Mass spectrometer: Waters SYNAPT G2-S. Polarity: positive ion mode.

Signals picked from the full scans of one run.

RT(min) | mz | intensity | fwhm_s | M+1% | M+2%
13.20 | 1169.265 | 5.4e3 | 6 | - | -
13.20 | 1166.142 | 5.3e3 | 5 | - | -
13.20 | 933.213 | 5.2e3 | 4 | - | -
13.20 | 1169.388 | 5.1e3 | 6 | - | -
13.20 | 1169.137 | 5.0e3 | 5 | - | -
13.20 | 1166.081 | 4.9e3 | 5 | 73 | -
13.20 | 1169.326 | 4.3e3 | 7 | - | -
13.20 | 1169.079 | 4.1e3 | 5 | 97 | -
13.20 | 1169.011 | 3.6e3 | 5 | 148 | -
13.20 | 1169.453 | 3.5e3 | 6 | 121 | -
13.20 | 933.162 | 3.5e3 | 5 | - | -
13.20 | 933.314 | 3.4e3 | 4 | - | -
13.20 | 1166.016 | 3.4e3 | 6 | - | -
13.20 | 933.363 | 3.4e3 | 6 | - | -
13.20 | 1165.957 | 3.4e3 | 6 | 112 | -
13.22 | 1101.254 | 5.2e3 | 8 | - | -
13.22 | 1166.325 | 3.6e3 | 8 | - | -
13.22 | 936.412 | 3.5e3 | 8 | - | -
13.22 | 1169.886 | 2.2e3 | 7 | - | -
13.23 | 1101.192 | 5.2e3 | 6 | - | -
13.29 | 139.988 | 7.8e2 | 7 | - | -
13.29 | 126.972 | 4.8e2 | 21 | - | -
13.30 | 160.964 | 9.4e2 | 16 | - | -
13.30 | 138.959 | 4.7e2 | 7 | - | -
13.30 | 275.888 | 4.4e2 | 15 | - | -
13.34 | 142.962 | 4.2e2 | 5 | - | -
13.35 | 209.939 | 6.3e2 | 14 | - | -
13.35 | 237.934 | 3.5e2 | 12 | - | -
13.37 | 115.965 | 5.5e2 | 10 | - | -
13.37 | 322.890 | 4.9e2 | 13 | - | -
13.37 | 116.950 | 4.7e2 | 14 | - | -
13.37 | 141.983 | 3.7e2 | 11 | - | -
13.37 | 261.919 | 3.7e2 | 11 | - | -
13.39 | 159.956 | 1.8e3 | 27 | - | -
13.39 | 276.885 | 5.6e2 | 15 | - | -
13.39 | 111.970 | 4.7e2 | 5 | - | -
13.39 | 114.971 | 4.5e2 | 11 | - | -
13.41 | 137.987 | 1.7e3 | 28 | - | -
13.41 | 112.956 | 4.7e2 | 34 | - | -
13.41 | 194.117 | 4.2e2 | 11 | - | -
13.42 | 173.983 | 5.3e2 | 12 | - | -
13.42 | 142.966 | 3.9e2 | 19 | - | -
13.47 | 117.935 | 5.8e2 | 12 | - | -
13.47 | 158.961 | 4.6e2 | 27 | - | -
13.47 | 138.962 | 4.5e2 | 13 | - | -
13.54 | 130.977 | 3.7e2 | 12 | - | -
13.55 | 190.933 | 3.6e2 | 37 | - | -
13.57 | 144.035 | 4.4e2 | 39 | - | -
13.61 | 130.966 | 4.1e2 | 39 | - | -
13.67 | 276.882 | 3.5e2 | 7 | - | -
13.71 | 115.966 | 4.2e2 | 8 | - | -
13.74 | 195.912 | 8.7e2 | 29 | - | -
14.01 | 138.963 | 5.2e2 | 20 | - | -
14.09 | 207.985 | 4.0e2 | 9 | - | -
14.11 | 149.014 | 5.0e2 | 17 | - | -
14.13 | 145.030 | 1.3e3 | 32 | - | -
14.19 | 121.019 | 4.3e2 | 9 | - | -
14.45 | 106.992 | 4.4e2 | 12 | - | -
14.46 | 149.014 | 4.3e2 | 8 | - | -
14.54 | 158.004 | 4.2e2 | 10 | - | -
14.72 | 149.013 | 3.6e2 | 14 | - | -
